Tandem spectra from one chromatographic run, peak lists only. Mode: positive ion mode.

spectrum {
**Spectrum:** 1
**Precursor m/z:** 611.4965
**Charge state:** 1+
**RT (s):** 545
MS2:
194.135: 6
355.142: 13
356.229: 6
357.092: 8
417.451: 16
418.395: 100
546.473: 11
554.469: 8
557.635: 6
558.385: 58
579.482: 10
592.430: 7
593.534: 22
594.422: 14
}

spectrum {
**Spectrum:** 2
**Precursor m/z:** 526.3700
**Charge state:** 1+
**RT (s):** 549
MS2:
104.107: 40
105.110: 14
167.979: 11
184.073: 100
185.077: 39
186.077: 29
465.235: 46
508.366: 13
526.376: 35
}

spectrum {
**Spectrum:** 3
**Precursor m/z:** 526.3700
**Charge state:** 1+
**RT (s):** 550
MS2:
184.036: 19
185.009: 9
186.026: 5
465.216: 46
506.349: 3
507.405: 4
508.341: 100
509.417: 5
}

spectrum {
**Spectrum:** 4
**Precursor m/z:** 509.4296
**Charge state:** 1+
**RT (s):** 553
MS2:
123.026: 3
154.093: 22
356.288: 100
478.406: 33
491.369: 5
}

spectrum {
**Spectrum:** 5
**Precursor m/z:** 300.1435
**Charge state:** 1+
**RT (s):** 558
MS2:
81.043: 7
141.995: 9
143.062: 9
156.130: 9
177.006: 6
186.113: 6
207.219: 9
226.225: 23
240.267: 18
241.141: 38
245.077: 13
257.073: 7
264.253: 33
282.173: 100
}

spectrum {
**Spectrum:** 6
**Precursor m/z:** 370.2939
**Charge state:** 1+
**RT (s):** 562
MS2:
81.085: 11
98.032: 11
121.124: 3
123.036: 100
149.125: 3
154.172: 40
199.089: 30
217.178: 9
233.204: 3
273.288: 3
311.326: 44
339.296: 13
}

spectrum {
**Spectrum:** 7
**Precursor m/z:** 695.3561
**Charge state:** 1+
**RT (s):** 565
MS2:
184.056: 27
265.857: 5
335.075: 5
457.025: 11
609.277: 5
613.349: 7
620.503: 6
632.497: 13
635.452: 6
637.332: 100
639.438: 5
659.182: 7
677.352: 17
678.310: 14
}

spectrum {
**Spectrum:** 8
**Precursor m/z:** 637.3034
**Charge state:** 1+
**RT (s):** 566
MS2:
337.047: 19
363.175: 3
393.071: 51
413.055: 8
449.196: 4
469.105: 14
525.129: 20
581.223: 100
}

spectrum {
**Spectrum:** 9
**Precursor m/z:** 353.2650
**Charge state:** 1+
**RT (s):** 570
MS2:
123.062: 10
145.828: 15
171.098: 31
171.913: 8
173.196: 22
219.157: 32
220.118: 13
279.347: 20
293.251: 19
294.995: 43
297.139: 12
317.346: 23
321.107: 17
335.330: 100
}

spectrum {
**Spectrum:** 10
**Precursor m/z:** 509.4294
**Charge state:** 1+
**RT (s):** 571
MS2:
154.063: 23
181.043: 6
240.123: 6
356.286: 73
435.206: 7
451.213: 9
478.384: 24
491.275: 10
509.424: 100
}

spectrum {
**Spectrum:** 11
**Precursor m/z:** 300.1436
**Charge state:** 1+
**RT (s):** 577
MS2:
106.122: 10
141.021: 6
145.061: 7
199.146: 14
214.858: 6
216.945: 10
238.145: 10
240.785: 16
257.149: 7
259.158: 10
282.274: 44
283.248: 100
}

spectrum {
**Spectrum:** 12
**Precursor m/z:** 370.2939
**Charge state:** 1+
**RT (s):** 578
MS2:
72.059: 3
81.043: 11
95.123: 4
98.038: 11
123.022: 100
154.067: 35
199.122: 37
217.124: 7
311.379: 22
339.256: 8
351.331: 5
352.432: 4
}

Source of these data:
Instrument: LTQ Velos ETD
Preparation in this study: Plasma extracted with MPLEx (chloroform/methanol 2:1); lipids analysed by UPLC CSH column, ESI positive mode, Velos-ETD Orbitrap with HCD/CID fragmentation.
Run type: pooled QC
Method: LC-MS/MS lipidomics, positive mode
Project: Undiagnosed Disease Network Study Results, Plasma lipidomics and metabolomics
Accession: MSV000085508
